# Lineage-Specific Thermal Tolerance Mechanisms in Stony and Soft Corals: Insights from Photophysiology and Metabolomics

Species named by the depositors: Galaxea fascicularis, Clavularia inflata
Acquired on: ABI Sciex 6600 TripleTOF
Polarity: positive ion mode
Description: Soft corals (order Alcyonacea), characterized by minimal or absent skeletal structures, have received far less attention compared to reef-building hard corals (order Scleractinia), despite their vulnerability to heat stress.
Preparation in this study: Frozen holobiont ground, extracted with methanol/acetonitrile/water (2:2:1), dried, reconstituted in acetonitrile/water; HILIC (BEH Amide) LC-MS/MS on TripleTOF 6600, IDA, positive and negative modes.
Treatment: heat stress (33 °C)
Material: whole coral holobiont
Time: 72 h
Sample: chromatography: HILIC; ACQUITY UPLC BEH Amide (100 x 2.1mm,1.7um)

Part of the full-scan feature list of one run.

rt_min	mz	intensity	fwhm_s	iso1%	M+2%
0.91	295.238	4.7e7	3	19	-
0.91	277.180	2.2e7	5	19	-
0.92	381.300	6.3e7	5	24	6
0.93	349.274	2.5e8	6	25	3
0.94	367.284	1.6e8	6	26	4
0.94	331.263	2.3e7	7	25	-
0.96	365.269	2.2e7	8	23	-
0.99	165.091	2.7e7	5	10	-
1.01	246.097	5.6e7	5	10	1
1.01	321.242	2.2e7	8	-	-
1.01	355.248	1.9e7	5	21	-
1.01	612.409	1.5e7	5	32	7
1.01	168.066	1.4e7	5	8	-
1.04	339.253	2.2e7	7	20	-
1.05	438.358	1.4e7	3	34	-
1.14	330.337	6.2e7	8	22	2
1.14	99.055	1.6e7	32	-	-
1.15	407.292	9.7e7	9	25	4
1.15	98.984	1.8e7	9	-	-
1.15	393.276	1.7e7	10	23	-
1.16	424.319	1.8e7	9	23	4
1.16	379.261	1.8e7	11	22	5
1.19	872.603	1.2e8	29	62	21
1.19	302.305	5.7e7	8	20	2
1.23	84.045	1.4e7	10	-	-
1.26	99.055	1.8e7	6	-	-
1.27	274.274	6.2e8	9	18	2
1.30	318.300	1.3e8	8	19	2
1.30	84.044	1.6e7	11	8	-
1.32	204.087	6.6e7	19	-	-
1.32	362.326	2.3e7	9	20	4
1.32	386.399	1.7e7	8	26	-
1.32	126.055	1.6e7	21	9	-
1.32	565.244	1.5e7	7	42	-
1.33	372.383	2.9e8	8	27	3
1.33	138.055	2.3e7	20	9	-
1.33	548.416	1.7e7	13	33	8
1.34	186.076	2.0e7	19	9	-
1.35	358.368	1.8e8	7	24	3
1.35	99.055	1.9e7	3	-	-
1.35	570.398	1.6e7	13	30	8
1.38	344.352	2.4e8	8	23	3
1.38	246.243	3.1e7	9	18	-
1.46	572.504	2.3e7	7	46	12
1.46	734.556	2.0e7	7	50	16
1.46	99.055	1.8e7	5	-	-
1.49	395.315	1.4e7	7	29	-
1.49	377.305	1.4e7	7	28	-
1.53	99.055	1.8e7	6	-	-
1.55	218.211	2.8e7	6	12	-
1.55	770.596	1.3e7	38	-	-
1.61	99.055	1.9e7	7	-	-
1.63	97.076	1.3e7	11	-	-
1.71	349.274	1.9e7	6	26	-
1.72	367.284	3.4e7	6	26	4
1.73	84.044	1.4e7	9	6	-
1.75	546.400	3.3e7	7	32	-
1.75	88.956	2.1e7	32	-	-
1.76	800.603	4.6e8	34	54	16
1.76	568.382	1.4e7	7	35	-
1.79	99.055	1.7e7	22	-	-
1.88	313.274	1.6e7	7	24	-
1.89	349.237	1.7e8	6	23	-
1.89	257.190	5.1e7	7	22	-
1.89	528.317	4.1e7	7	30	-
1.89	533.272	3.7e7	6	33	-
1.89	239.179	2.0e7	6	21	-
1.89	215.179	1.8e7	6	18	-
1.89	530.333	1.7e7	7	31	-
1.89	229.195	1.4e7	6	20	-
1.90	188.092	1.1e8	7	9	1
1.90	351.253	9.2e7	7	23	2
1.90	170.081	6.8e7	7	9	-
1.90	259.206	2.4e7	7	21	-
1.90	535.288	1.7e7	7	31	-
1.92	766.619	2.7e7	7	54	-
1.94	598.429	2.7e7	9	36	7
1.94	385.164	2.2e7	5	16	-
1.94	119.126	2.0e7	3	-	-
1.94	812.616	1.6e7	19	48	19
1.97	138.055	5.2e7	7	-	-
1.97	84.044	3.3e7	7	-	-
1.97	576.447	2.5e7	7	37	10
1.98	614.206	3.0e7	9	-	-
1.98	119.126	2.6e7	6	4	-
1.99	198.079	1.6e9	8	6	4
1.99	118.123	3.9e8	7	0	-
1.99	315.195	1.7e8	7	13	4
1.99	100.112	2.6e7	9	7	-
1.99	417.134	2.1e7	9	19	-
1.99	609.250	1.5e7	6	23	16
2.00	220.061	6.5e7	9	6	5
2.00	236.035	2.4e7	9	7	10
2.01	401.159	1.6e7	7	17	-
2.02	126.055	4.4e7	9	7	-
2.02	710.557	1.7e7	5	39	11
2.02	168.066	1.4e7	9	9	-
2.03	204.087	1.8e8	9	9	1
2.03	138.055	6.5e7	5	9	-
2.03	186.076	5.1e7	10	9	-
2.03	84.045	4.2e7	5	5	-
2.03	144.066	1.7e7	9	7	-
2.04	570.398	7.9e7	5	33	7
2.04	548.416	6.4e7	6	34	6
2.04	154.053	1.7e7	7	-	-
2.07	136.087	2.2e7	24	-	-
2.09	828.611	2.0e7	17	55	16
2.10	99.055	1.6e7	3	-	-
2.12	362.248	1.9e7	12	11	-
2.15	361.245	8.9e7	12	-	-
2.15	704.582	3.7e7	13	47	-
2.15	83.060	1.4e7	15	-	-
2.17	692.582	1.8e7	13	50	-
2.17	224.164	1.5e7	14	14	-
2.18	716.583	1.3e7	13	50	-
2.20	833.572	1.5e7	3	59	23
2.22	694.597	1.7e7	15	45	-
2.23	680.582	2.9e7	12	43	-
2.23	664.552	2.0e7	11	47	-
2.24	678.566	2.7e7	11	48	-
2.24	702.567	2.0e7	15	50	-
2.25	726.567	1.4e7	8	52	-
2.26	683.601	2.4e7	10	-	-
2.28	650.536	2.4e7	9	45	-
2.28	636.521	1.6e7	8	39	-
2.29	878.569	5.4e7	3	56	20
2.29	698.535	1.6e7	7	49	-
2.31	872.603	7.3e8	3	61	20
2.31	96.956	3.1e7	3	-	-
2.31	624.520	2.8e7	10	43	-
2.31	653.554	2.0e7	9	-	-
2.31	97.068	1.8e7	3	-	-
2.32	910.712	2.2e7	5	60	20
2.33	626.535	9.5e7	9	41	10
2.34	88.514	4.2e7	3	-	-
2.34	846.585	2.8e7	3	62	22
2.34	810.638	1.9e7	4	51	-
2.35	796.621	9.7e8	4	53	14
2.35	794.605	7.1e7	4	53	-
2.35	184.073	5.6e7	5	5	-
2.35	818.603	4.2e7	4	43	16
2.35	88.625	2.3e7	4	-	-
2.36	782.605	2.4e8	4	53	14
2.36	88.956	5.2e7	3	-	-
2.36	820.571	3.8e7	4	66	-
2.36	752.557	2.1e7	7	45	-
2.36	828.636	1.9e7	3	57	14
2.36	824.602	1.8e7	4	57	-
2.37	768.589	3.5e8	5	48	13
2.37	89.068	4.5e7	3	-	-
2.37	85.399	1.6e7	4	-	-
2.37	790.572	1.4e7	5	56	-
2.37	780.589	1.3e7	6	57	-
2.39	800.603	2.2e9	4	55	16
2.39	88.956	9.8e7	3	-	-
2.39	766.574	2.8e7	5	55	-
2.39	89.179	1.4e7	3	-	-
2.41	774.587	3.4e7	3	42	-
2.41	776.602	2.6e7	3	52	-
2.42	772.572	4.5e7	3	50	-
2.42	810.598	3.1e7	4	43	-
2.42	826.593	1.5e7	5	57	-
2.44	302.305	1.7e7	3	21	-
2.45	832.592	2.0e7	5	57	43
2.45	760.644	1.5e7	7	51	14
2.46	812.616	6.4e7	4	53	12
2.47	758.629	2.0e7	5	51	-
2.47	258.279	1.5e7	3	-	-
2.49	842.589	3.5e7	4	50	-
2.50	274.274	2.0e8	3	18	-
2.50	704.582	1.2e8	5	48	-
2.50	732.613	3.6e7	7	52	-
2.50	730.598	3.3e7	8	52	-
2.50	776.581	3.3e7	5	54	-
2.50	252.109	1.6e7	6	11	-
2.51	728.581	1.7e7	9	50	-
2.52	692.582	6.5e7	6	46	-
2.52	828.611	5.4e7	6	51	14
2.52	716.582	3.6e7	7	53	-
2.52	286.310	2.5e7	3	23	-
2.52	718.597	2.2e7	7	40	-
2.52	268.300	1.7e7	3	19	-
2.52	752.583	1.4e7	5	51	-
2.53	702.566	6.5e7	7	47	-
2.54	230.248	6.7e7	3	17	-
2.54	694.597	5.5e7	6	48	-
2.54	710.629	2.9e7	10	50	12
2.54	690.566	2.3e7	7	54	-
2.54	700.550	1.9e7	8	47	-
2.54	826.594	1.8e7	4	51	-
2.54	714.566	1.8e7	6	58	-
2.55	678.566	8.3e7	6	45	-
2.55	664.551	5.8e7	5	45	-
2.56	680.582	8.7e7	7	43	-
2.56	696.613	5.8e7	5	51	13
2.56	676.550	2.8e7	7	51	-
2.56	708.613	2.5e7	7	50	-
2.56	662.535	1.6e7	5	48	-
2.57	682.597	2.0e8	5	42	11
2.57	666.567	1.1e8	7	44	-
2.57	726.566	4.5e7	4	45	-
2.57	648.520	2.0e7	7	46	-
2.58	668.582	2.1e8	7	41	10
2.58	650.535	7.6e7	5	49	-
2.58	636.521	4.7e7	5	45	-
2.58	712.550	2.2e7	5	51	-
2.59	165.051	3.4e7	13	-	-
2.59	688.551	2.1e7	7	50	-
2.59	104.107	1.9e7	4	-	-
2.59	142.035	1.4e7	13	-	-
2.61	654.567	3.6e8	5	44	11
2.61	652.551	1.3e8	5	43	-
2.61	624.520	1.0e8	5	43	-
2.61	184.064	9.3e7	5	5	5
2.61	698.535	5.4e7	4	50	-
2.61	72.730	1.7e7	4	-	-
2.61	181.028	1.5e7	13	-	-
2.62	640.551	2.6e8	6	41	10
2.62	612.520	1.2e8	6	42	9
2.62	196.064	1.1e8	5	7	4
2.62	674.535	2.9e7	4	41	-
2.62	116.107	2.7e7	5	6	-
2.62	622.504	2.5e7	5	40	-
2.62	140.002	2.1e7	14	-	-
2.62	127.087	1.7e7	16	-	-
2.63	626.535	4.3e8	4	43	10
2.63	638.535	1.8e8	6	43	-
2.63	610.504	1.6e7	7	33	-
2.64	636.499	2.3e7	3	-	-
2.64	776.639	2.2e7	6	49	18
2.64	844.605	2.1e7	7	48	14
2.65	979.539	2.7e7	4	55	-
2.66	635.467	1.3e8	4	49	12
2.66	976.598	1.1e8	4	57	21
2.66	633.451	1.0e8	4	45	-
2.66	974.583	8.8e7	3	60	-
2.66	359.258	5.6e7	4	25	-
2.66	331.227	4.6e7	5	25	-
2.66	981.553	3.1e7	5	65	22
2.66	748.608	3.1e7	5	53	25
2.67	598.504	3.9e7	4	38	8
2.67	722.592	2.3e7	6	45	-
2.67	734.592	1.4e7	5	47	-
2.68	333.242	1.3e8	5	23	-
2.68	607.436	6.9e7	3	41	-
2.68	720.577	4.9e7	4	50	-
2.68	694.562	2.7e7	5	48	-
2.69	609.451	1.1e8	4	41	-
2.69	950.583	9.4e7	4	53	-
2.69	948.568	5.8e7	3	56	-
2.69	335.258	3.0e7	5	26	-
2.69	953.524	1.9e7	4	54	-
2.69	668.546	1.6e7	10	39	-
2.69	710.592	1.4e7	7	49	-
2.70	611.466	4.6e7	4	39	-
2.70	955.538	3.8e7	3	53	-
2.70	696.577	2.5e7	7	-	-
2.70	613.482	1.5e7	5	45	-
2.72	708.577	1.6e7	7	51	-
2.73	682.562	1.7e7	8	45	-
2.74	456.405	1.9e7	3	33	-
2.76	136.062	1.7e8	4	6	-
2.76	212.059	9.4e7	5	6	5
2.77	521.330	4.0e7	3	32	5
2.80	450.358	2.2e7	3	29	-
2.83	313.274	2.0e7	3	20	-
2.83	428.374	1.8e7	3	27	-
2.83	579.283	1.6e7	3	28	-
2.83	574.326	1.4e7	3	27	-
2.87	188.139	1.2e8	3	9	-
2.88	137.046	7.1e8	2	6	-
2.88	400.342	5.3e7	3	23	4
2.89	644.453	4.2e8	3	43	10
2.89	71.606	1.8e7	3	-	-
2.89	607.183	1.8e7	6	51	21
2.91	105.070	4.6e7	2	11	-
2.92	122.097	1.7e7	4	9	-
2.96	180.102	3.7e7	3	10	-
2.97	268.104	1.6e7	6	11	-
3.00	132.102	6.1e7	3	6	-
3.04	562.374	4.7e9	3	36	8
3.04	578.368	2.4e7	3	39	10
3.04	178.134	2.1e7	3	-	-
3.05	174.124	1.7e7	3	-	-
3.06	518.405	2.6e7	3	29	-
3.06	466.352	1.4e7	3	28	-
3.07	536.358	3.2e7	3	30	-
3.10	466.329	9.7e7	3	24	4
3.11	490.374	3.4e8	3	29	5
3.12	568.340	2.1e7	3	37	7
3.15	297.185	3.4e7	5	23	2
3.16	594.364	1.6e7	5	34	7
3.19	142.035	1.5e7	5	-	-
3.20	510.392	1.2e8	3	28	5
3.21	314.233	1.7e7	3	17	-
3.21	124.025	1.5e7	6	-	-
3.22	578.369	2.1e7	5	38	8
3.22	502.293	1.4e7	3	29	-
3.23	496.377	2.2e7	3	28	6
3.26	482.362	2.7e7	3	27	5
3.26	297.185	2.1e7	3	22	-
3.27	396.359	1.1e8	5	25	4
3.27	351.301	1.4e7	5	23	-
3.29	208.133	1.9e7	4	13	-
3.31	140.002	3.0e7	13	-	-
3.32	174.124	4.2e7	3	7	-
3.33	394.343	1.7e7	6	27	-
3.35	124.025	1.7e7	9	-	-
3.37	288.217	3.3e7	3	16	-
3.37	299.160	1.6e7	3	14	-
3.38	505.339	2.6e7	3	30	-
3.41	124.025	1.8e7	4	-	-
3.44	140.002	3.1e7	6	-	-
3.45	374.290	3.2e7	3	21	3
3.45	505.339	2.8e7	3	30	5
3.45	286.201	2.8e7	3	16	-
3.45	142.035	2.0e7	16	-	-
3.50	112.051	4.2e7	5	4	1
3.52	140.002	3.5e7	5	-	-
3.52	124.025	2.1e7	6	-	-
3.53	142.035	2.1e7	5	-	-
3.55	202.107	3.2e7	4	9	2
3.58	124.039	1.3e7	4	6	-
3.60	160.108	4.7e7	3	7	-
3.60	124.025	2.1e7	5	-	-
3.62	174.113	1.7e7	7	9	-
3.62	351.253	1.3e7	3	23	-
3.63	697.341	1.5e7	3	36	18
3.64	443.384	1.1e8	3	30	4
3.65	142.035	2.5e7	13	-	-
3.67	429.369	2.1e7	3	23	-
3.69	242.150	1.4e7	3	11	-
3.70	215.053	4.6e7	5	8	1
3.70	260.186	1.7e7	3	14	-
3.71	138.055	1.4e8	4	8	-
3.71	415.353	7.7e7	3	26	4
3.74	140.002	4.0e7	13	-	-
3.77	124.024	2.5e7	11	-	-
3.81	160.133	9.0e7	3	9	-
3.85	193.089	4.0e8	4	9	5
3.85	131.070	2.2e8	4	7	1
3.87	174.112	1.4e9	4	9	1
3.87	196.094	2.5e7	4	8	-
3.87	347.218	1.5e7	3	16	-
3.87	142.086	1.3e7	4	7	-
3.90	382.379	6.3e7	9	25	4
3.94	124.024	2.7e7	9	-	-
4.00	168.069	3.2e7	4	6	5
4.00	236.035	1.3e7	3	8	8
4.01	198.079	3.4e8	3	6	4
4.01	220.061	3.2e7	3	7	5
4.01	417.134	1.8e7	3	-	-
4.01	395.152	1.5e7	3	14	-
4.02	158.081	7.1e7	7	8	-
4.02	246.170	2.5e7	6	11	-
4.06	144.066	1.8e7	13	7	-
4.07	124.024	3.1e7	8	-	-
4.14	124.024	3.2e7	9	-	-
4.14	93.037	1.4e7	4	4	5
4.17	297.185	2.2e7	4	21	-
4.18	174.112	3.0e8	4	8	-
4.22	118.123	2.3e7	5	6	-
4.25	259.129	2.1e7	3	12	-
4.29	232.154	4.5e8	3	12	1
4.30	142.086	2.5e7	5	8	-
4.32	160.097	8.6e8	4	8	1
4.32	98.097	1.3e7	3	9	-
4.33	155.082	1.4e7	3	8	-
4.39	158.118	2.1e9	5	9	-
4.39	180.099	3.0e7	4	9	-
4.39	315.228	2.8e7	3	19	2
4.43	130.098	2.5e7	5	5	-
4.48	124.024	3.9e7	17	-	-
4.49	132.102	6.8e7	4	6	-
4.52	287.196	1.6e8	3	15	1
4.52	166.084	6.3e7	4	8	-
4.52	309.178	4.5e7	3	13	-
4.52	226.092	1.4e7	4	15	15
4.53	144.102	1.5e9	5	8	-
4.53	118.086	2.8e8	4	0	1
4.53	261.181	3.2e7	3	13	-
4.55	119.090	1.6e7	3	9	-
4.56	124.024	4.3e7	4	4	-
4.56	98.975	1.7e7	24	3	-
4.57	165.051	1.1e8	78	-	-
4.57	142.035	4.7e7	63	15	17
4.57	158.012	1.4e7	30	-	-
4.58	282.014	1.6e7	19	20	15
4.59	181.028	3.8e7	73	8	-
4.59	167.048	1.7e7	75	-	-
4.60	140.002	8.3e7	29	-	-
4.60	124.024	4.4e7	14	13	15
4.60	116.107	2.4e7	7	7	-
4.61	104.107	1.1e9	7	0	-
4.61	105.110	6.2e7	11	3	-
4.63	121.032	3.3e7	3	5	5
4.63	218.139	2.2e7	4	12	-
4.64	285.144	3.0e7	5	15	2
4.66	121.032	2.3e7	3	7	7
4.69	104.110	1.8e7	3	-	-
